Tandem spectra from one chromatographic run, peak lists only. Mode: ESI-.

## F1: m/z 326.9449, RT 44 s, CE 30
<masses>111.008 191.019 191.056</masses>
<heights>100 7 16</heights>

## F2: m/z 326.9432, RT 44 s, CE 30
<masses>111.008 191.056</masses>
<heights>100 29</heights>

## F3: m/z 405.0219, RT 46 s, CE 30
<masses>111.009 125.008 167.020 168.998 191.019 191.057 196.993</masses>
<heights>96 58 41 56 38 32 100</heights>

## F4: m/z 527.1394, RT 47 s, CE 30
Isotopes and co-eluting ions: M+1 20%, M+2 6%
<masses>110.960 110.984 152.996 185.022</masses>
<heights>5 16 9 100</heights>

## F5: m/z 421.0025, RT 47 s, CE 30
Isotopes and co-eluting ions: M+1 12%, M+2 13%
<masses>111.008 129.020 173.008 191.020 191.056</masses>
<heights>100 10 9 38 13</heights>

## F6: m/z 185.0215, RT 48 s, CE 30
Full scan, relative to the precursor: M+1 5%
<masses>110.985</masses>
<heights>100</heights>

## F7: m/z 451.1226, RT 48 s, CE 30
<masses>191.055</masses>
<heights>100</heights>

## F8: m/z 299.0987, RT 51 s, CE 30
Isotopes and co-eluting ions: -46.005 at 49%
<masses>126.905</masses>
<heights>100</heights>

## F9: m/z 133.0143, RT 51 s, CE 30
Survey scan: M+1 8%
<masses>101.100</masses>
<heights>100</heights>

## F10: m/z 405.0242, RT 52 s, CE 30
<masses>111.009 125.011 191.019 191.055</masses>
<heights>100 43 80 71</heights>

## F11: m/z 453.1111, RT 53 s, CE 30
<masses>317.054</masses>
<heights>100</heights>

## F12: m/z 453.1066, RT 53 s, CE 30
<masses>203.347 317.051</masses>
<heights>76 100</heights>

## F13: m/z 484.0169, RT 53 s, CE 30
<masses>153.361 171.947</masses>
<heights>83 100</heights>

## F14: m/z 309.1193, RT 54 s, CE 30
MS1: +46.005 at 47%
<masses>119.969</masses>
<heights>100</heights>

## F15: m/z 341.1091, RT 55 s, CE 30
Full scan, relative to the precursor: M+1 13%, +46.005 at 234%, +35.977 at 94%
<masses>161.025</masses>
<heights>100</heights>

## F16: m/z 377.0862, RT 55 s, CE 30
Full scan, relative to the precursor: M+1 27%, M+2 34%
<masses>191.057</masses>
<heights>100</heights>

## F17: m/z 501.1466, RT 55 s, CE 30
<masses>159.029</masses>
<heights>100</heights>

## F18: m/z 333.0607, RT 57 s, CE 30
<masses>241.014</masses>
<heights>100</heights>

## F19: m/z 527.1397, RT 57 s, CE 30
<masses>110.986 185.021 191.055</masses>
<heights>15 100 19</heights>

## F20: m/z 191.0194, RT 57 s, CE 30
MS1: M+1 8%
<masses>111.008</masses>
<heights>100</heights>

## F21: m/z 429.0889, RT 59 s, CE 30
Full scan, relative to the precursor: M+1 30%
<masses>191.056</masses>
<heights>100</heights>

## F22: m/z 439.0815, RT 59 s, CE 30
<masses>292.490</masses>
<heights>100</heights>

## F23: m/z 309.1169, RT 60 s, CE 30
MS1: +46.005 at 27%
<masses>128.033</masses>
<heights>100</heights>

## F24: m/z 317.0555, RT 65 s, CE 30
<masses>317.050</masses>
<heights>100</heights>

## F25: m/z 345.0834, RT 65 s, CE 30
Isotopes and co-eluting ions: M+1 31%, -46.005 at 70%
<masses>137.024</masses>
<heights>100</heights>

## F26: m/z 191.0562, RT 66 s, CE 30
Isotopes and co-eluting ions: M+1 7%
<masses>111.008</masses>
<heights>100</heights>

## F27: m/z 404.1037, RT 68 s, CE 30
<masses>161.027</masses>
<heights>100</heights>

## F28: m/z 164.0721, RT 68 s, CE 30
<masses>121.636</masses>
<heights>100</heights>

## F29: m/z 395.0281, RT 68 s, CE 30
<masses>108.021 153.018 241.003</masses>
<heights>87 100 92</heights>

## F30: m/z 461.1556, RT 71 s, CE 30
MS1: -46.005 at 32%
<masses>235.082</masses>
<heights>100</heights>

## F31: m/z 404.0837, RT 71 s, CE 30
<masses>161.025 280.742</masses>
<heights>100 21</heights>

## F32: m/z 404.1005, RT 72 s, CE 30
<masses>161.024</masses>
<heights>100</heights>

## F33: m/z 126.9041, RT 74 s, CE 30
<masses>126.906</masses>
<heights>100</heights>

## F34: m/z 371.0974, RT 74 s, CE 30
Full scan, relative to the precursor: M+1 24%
<masses>135.045</masses>
<heights>100</heights>

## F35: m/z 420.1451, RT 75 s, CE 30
<masses>143.047</masses>
<heights>100</heights>

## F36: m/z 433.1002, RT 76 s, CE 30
<masses>168.005 227.459</masses>
<heights>100 37</heights>

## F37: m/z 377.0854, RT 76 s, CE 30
<masses>122.944 216.872</masses>
<heights>95 100</heights>

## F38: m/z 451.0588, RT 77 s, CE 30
<masses>179.036 191.055</masses>
<heights>37 100</heights>

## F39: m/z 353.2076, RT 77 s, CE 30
<masses>107.049 111.044 127.040 133.029 134.037 135.045 135.105 135.122 155.035 161.024 173.044 179.035 191.056 191.138 191.157</masses>
<heights>2 2 3 2 8 79 1 1 2 4 3 34 100 2 1</heights>

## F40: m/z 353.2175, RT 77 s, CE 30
<masses>107.049 109.028 111.044 127.040 134.037 135.045 135.114 135.131 161.024 171.030 173.046 179.035 179.122 191.056 191.137 191.152</masses>
<heights>2 1 3 4 9 80 3 1 4 2 3 37 1 100 3 3</heights>

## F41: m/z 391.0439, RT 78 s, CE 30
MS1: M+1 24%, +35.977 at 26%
<masses>135.048 216.990</masses>
<heights>33 100</heights>

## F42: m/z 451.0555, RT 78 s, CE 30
<masses>179.035 191.057</masses>
<heights>51 100</heights>

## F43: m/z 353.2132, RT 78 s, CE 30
<masses>107.049 111.045 127.039 133.029 134.037 135.045 135.117 155.035 161.025 173.045 179.035 191.056 191.131 191.138 191.147</masses>
<heights>2 3 2 1 11 76 4 2 3 3 31 100 2 1 1</heights>

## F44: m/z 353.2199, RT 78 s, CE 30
<masses>107.050 109.028 111.045 127.039 133.029 134.037 135.045 135.111 135.132 155.034 161.024 173.045 179.035 191.056 191.140</masses>
<heights>2 1 3 3 2 6 79 3 1 1 3 3 34 100 6</heights>

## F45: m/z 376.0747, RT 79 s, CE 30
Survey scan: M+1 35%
<masses>135.044 163.821 179.035 202.020</masses>
<heights>63 40 100 81</heights>

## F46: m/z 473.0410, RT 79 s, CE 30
<masses>179.035 191.056 353.087 375.069</masses>
<heights>100 59 37 77</heights>

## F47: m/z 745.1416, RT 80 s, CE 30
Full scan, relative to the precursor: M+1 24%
<masses>353.088 375.070 391.044 391.402</masses>
<heights>15 17 100 13</heights>

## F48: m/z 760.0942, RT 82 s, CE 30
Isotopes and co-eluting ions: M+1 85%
<masses>407.006 481.842</masses>
<heights>100 15</heights>

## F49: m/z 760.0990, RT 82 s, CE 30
<masses>407.006 408.024 553.063</masses>
<heights>100 86 71</heights>

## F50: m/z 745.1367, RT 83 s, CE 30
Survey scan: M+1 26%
<masses>375.070 391.043</masses>
<heights>17 100</heights>

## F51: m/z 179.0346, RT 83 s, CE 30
<masses>134.038</masses>
<heights>100</heights>

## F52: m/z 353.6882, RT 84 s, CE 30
<masses>107.048 108.053 111.043 127.040 134.038 135.045 135.117 136.048 155.038 156.038 161.024 173.045 174.051 179.034 180.038 191.056 192.059</masses>
<heights>4 3 4 5 9 93 2 81 2 2 3 2 3 31 33 100 90</heights>

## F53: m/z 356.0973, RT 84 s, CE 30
<masses>136.047 193.060</masses>
<heights>85 100</heights>

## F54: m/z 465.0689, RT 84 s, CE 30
<masses>135.045 179.035 191.055 201.016 375.072</masses>
<heights>38 64 75 97 100</heights>

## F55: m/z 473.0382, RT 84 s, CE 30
<masses>179.035 191.057 201.016 375.069</masses>
<heights>49 96 38 100</heights>

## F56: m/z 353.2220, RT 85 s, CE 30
<masses>107.050 111.045 127.040 133.029 134.037 135.045 135.103 135.122 155.034 161.024 173.045 179.035 191.056 191.140 191.151</masses>
<heights>2 2 4 2 9 79 1 3 1 4 3 34 100 3 2</heights>

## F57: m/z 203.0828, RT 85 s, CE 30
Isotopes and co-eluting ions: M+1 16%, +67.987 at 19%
<masses>116.050</masses>
<heights>100</heights>

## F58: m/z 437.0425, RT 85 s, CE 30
<masses>216.992 275.011 275.022 303.019</masses>
<heights>100 91 78 63</heights>

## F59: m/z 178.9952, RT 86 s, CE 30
<masses>134.037 135.045</masses>
<heights>61 100</heights>

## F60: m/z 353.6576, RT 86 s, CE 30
<masses>107.048 127.038 134.037 135.045 135.117 136.048 161.022 162.027 173.043 179.035 180.038 191.056 191.851 191.966 192.060</masses>
<heights>2 7 8 90 2 81 4 7 4 31 38 100 4 3 98</heights>

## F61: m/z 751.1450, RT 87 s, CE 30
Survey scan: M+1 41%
<masses>375.068 384.668</masses>
<heights>100 5</heights>

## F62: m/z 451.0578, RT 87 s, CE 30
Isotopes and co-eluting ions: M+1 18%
<masses>135.045 179.035 191.055 353.086</masses>
<heights>17 48 100 13</heights>

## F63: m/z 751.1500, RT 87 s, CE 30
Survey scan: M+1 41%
<masses>289.800 375.073</masses>
<heights>4 100</heights>

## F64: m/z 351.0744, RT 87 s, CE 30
<masses>133.029</masses>
<heights>100</heights>

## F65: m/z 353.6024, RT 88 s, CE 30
<masses>134.037 135.044 136.048 161.022 162.027 173.044 179.034 180.038 191.056 192.059</masses>
<heights>6 100 61 3 6 5 33 32 87 87</heights>

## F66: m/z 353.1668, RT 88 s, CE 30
<masses>107.050 111.045 127.040 133.029 134.037 135.045 135.103 135.115 135.122 155.035 161.024 173.046 179.035 191.056 191.139 191.150</masses>
<heights>2 2 3 2 10 85 1 1 2 1 4 3 33 100 3 2</heights>

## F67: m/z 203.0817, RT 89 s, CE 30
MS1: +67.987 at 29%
<masses>116.051</masses>
<heights>100</heights>

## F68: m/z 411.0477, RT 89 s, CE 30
<masses>179.034 201.017 375.073 376.352</masses>
<heights>46 72 100 15</heights>

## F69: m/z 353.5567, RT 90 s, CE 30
<masses>109.030 134.036 135.044 136.048 162.027 173.046 179.034 180.038 191.056 192.059</masses>
<heights>3 14 100 50 5 5 30 21 91 44</heights>

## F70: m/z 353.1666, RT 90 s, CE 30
<masses>107.050 111.045 127.039 133.029 134.037 135.045 135.115 135.122 155.035 161.024 171.029 173.045 179.035 191.056 191.138 191.151</masses>
<heights>3 2 3 1 10 88 2 1 2 4 1 3 33 100 2 2</heights>

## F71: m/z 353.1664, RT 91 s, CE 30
<masses>107.050 109.029 111.045 127.039 133.029 134.037 135.045 135.111 155.035 161.024 171.029 173.046 179.035 191.056 191.139 191.150</masses>
<heights>2 1 3 4 1 9 85 2 2 4 1 4 32 100 2 2</heights>

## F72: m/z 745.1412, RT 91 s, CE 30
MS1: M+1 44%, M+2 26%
<masses>353.089 375.069 391.044</masses>
<heights>13 20 100</heights>

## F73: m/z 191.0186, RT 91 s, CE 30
<masses>111.009</masses>
<heights>100</heights>

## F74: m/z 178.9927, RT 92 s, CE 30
<masses>135.043</masses>
<heights>100</heights>

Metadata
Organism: Ipomoea batatas
Acquired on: Shimadzu LCMS-9030
Preparation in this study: Leaves ground in liquid nitrogen, extracted with 80% ice-cold methanol, sonicated, centrifuged, filtered (0.22 µm). Reversed-phase C18 UHPLC, Shimadzu LCMS-9030 qTOF, negative mode.
Extract: 80% methanol
Material: leaves
Method: reversed-phase C18, negative mode, Shimadzu LCMS-9030 qTOF
Strain: Blesbok
Sample: sample source: leaves Biological Replication
Project: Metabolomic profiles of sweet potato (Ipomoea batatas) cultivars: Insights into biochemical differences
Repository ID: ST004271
